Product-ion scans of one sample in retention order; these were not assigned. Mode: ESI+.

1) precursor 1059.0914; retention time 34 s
'103.0538','6.1'
'121.0642','100.0'
'122.0669','9.1'
'138.0906','83.0'
'139.0959','5.7'
'140.0986','4.5'
'922.0110','58.4'
'923.0099','13.9'

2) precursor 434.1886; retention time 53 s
'127.0857','15.5'
'139.1202','4.7'
'150.0063','4.4'
'151.0856','8.7'
'169.0966','18.5'
'183.1123','7.7'
'201.0665','17.1'
'202.0740','5.4'
'203.0667','5.4'
'215.0802','6.3'
'276.0899','7.0'
'304.1119','8.5'
'323.1553','8.4'
'392.1771','9.3'
'393.1749','4.8'
'416.1731','4.8'
'434.1891','100.0'

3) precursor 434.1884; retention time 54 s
'111.0514','3.4'
'112.0377','2.9'
'112.1131','2.7'
'127.0857','9.5'
'169.0947','14.2'
'201.0670','11.3'
'234.1243','3.1'
'249.0715','2.7'
'257.1918','4.8'
'262.1035','3.3'
'272.1460','4.5'
'289.1730','3.2'
'306.1384','3.0'
'323.1637','3.6'
'374.1620','4.6'
'392.1799','6.1'
'416.1734','4.5'
'418.1880','3.0'
'434.1884','100.0'

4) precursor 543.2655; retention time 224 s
'110.0706','16.1'
'164.1144','4.3'
'195.0836','6.4'
'265.1314','5.4'
'279.1330','100.0'
'280.1373','29.1'
'281.1457','5.8'
'292.2169','4.8'
'306.1220','7.0'
'324.1317','8.2'
'336.2022','13.9'
'393.2313','8.1'
'404.1979','6.1'
'439.1537','9.1'
'440.1437','4.4'
'452.7354','6.5'
'510.1882','8.6'
'538.2425','6.0'
'543.2637','9.2'

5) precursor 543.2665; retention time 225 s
'110.0711','10.4'
'136.0724','4.4'
'167.0885','4.3'
'187.0696','3.7'
'195.0862','7.1'
'209.1439','4.6'
'237.1320','4.2'
'279.1333','100.0'
'280.1349','21.1'
'281.1380','4.8'
'294.1551','3.9'
'322.1562','4.5'
'336.1974','19.8'
'439.1543','15.9'
'453.2367','4.4'
'482.2007','7.0'
'510.0166','4.6'
'510.1943','6.2'
'522.2636','5.6'
'541.1632','4.3'
'541.2189','16.2'
'543.2692','7.6'

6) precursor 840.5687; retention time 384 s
'355.2628','5.7'
'356.2677','8.8'
'357.2707','5.7'
'373.2727','3.1'
'374.2782','4.8'
'375.2830','2.2'
'426.3221','2.2'
'427.3234','3.2'
'428.3266','2.5'
'429.2614','1.1'
'431.2785','100.0'
'432.2805','25.6'
'433.2837','3.8'
'449.2863','3.3'
'819.5895','3.9'
'820.5955','1.7'
'840.5687','13.8'

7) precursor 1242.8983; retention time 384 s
'355.2635','42.2'
'356.2688','11.0'
'357.2674','2.3'
'373.2751','100.0'
'374.2773','21.5'
'375.2807','4.2'
'391.2851','11.4'
'392.2868','3.2'
'409.2950','2.2'
'426.3226','74.2'
'427.3256','20.6'
'428.3262','2.7'
'431.2744','3.6'
'799.5784','4.4'
'800.5711','3.2'
'817.5822','26.4'
'818.5876','13.8'
'819.5943','3.1'
'834.6105','77.0'
'835.6124','34.2'
'836.6116','12.7'
'839.5632','2.8'

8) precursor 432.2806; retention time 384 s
'355.2651','12.7'
'356.2708','14.9'
'357.2687','13.5'
'358.2686','19.0'
'430.3200','13.3'
'432.2792','100.0'

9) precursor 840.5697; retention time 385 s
'355.2625','5.6'
'356.2667','7.6'
'357.2691','4.3'
'358.2715','1.2'
'373.2753','3.0'
'374.2774','3.2'
'375.2809','3.2'
'426.3224','2.7'
'427.3251','3.4'
'428.3273','3.1'
'431.2789','100.0'
'432.2812','20.2'
'433.2843','3.1'
'449.2869','3.3'
'450.2888','1.2'
'819.5875','4.6'
'820.5924','2.5'
'840.5690','13.9'

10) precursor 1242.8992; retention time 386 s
'355.2636','34.4'
'356.2671','9.0'
'357.2704','2.3'
'373.2746','100.0'
'374.2769','27.2'
'375.2780','3.8'
'391.2843','14.3'
'392.2903','4.1'
'409.2958','3.0'
'426.3226','71.2'
'427.3254','19.1'
'428.3244','2.7'
'431.2769','5.0'
'799.5768','5.0'
'817.5831','25.6'
'818.5881','17.6'
'819.5881','5.0'
'834.6099','73.1'
'835.6139','36.6'
'836.6160','11.1'
'837.6151','2.9'
'839.5588','2.9'

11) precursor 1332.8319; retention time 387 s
'431.2729','10.6'
'432.2872','4.5'
'453.2599','5.4'
'516.2540','100.0'
'517.2552','22.2'
'518.2555','5.6'
'839.5587','4.7'
'841.5757','4.3'
'862.5463','5.0'
'924.5422','25.1'
'925.5491','23.2'
'926.5700','5.2'
'1332.8319','4.7'

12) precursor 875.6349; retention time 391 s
'339.2652','8.4'
'355.2610','22.2'
'373.2737','15.4'
'381.3141','16.8'
'382.3187','8.1'
'399.3237','15.0'
'400.3216','9.9'
'414.2998','100.0'
'415.3033','42.4'
'417.3313','16.1'
'426.3256','9.0'
'432.3123','30.0'
'433.3145','14.2'
'450.3210','73.5'
'451.3218','27.9'
'453.3534','8.7'
'467.3489','33.6'
'468.3519','17.2'
'470.3820','19.9'
'471.3889','9.2'
'472.3014','23.7'
'858.6022','9.7'

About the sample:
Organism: Homo sapiens
Mass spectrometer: maXis
Study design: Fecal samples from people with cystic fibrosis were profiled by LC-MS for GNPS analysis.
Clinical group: cystic fibrosis
Material: feces
Project: CF Fecal study
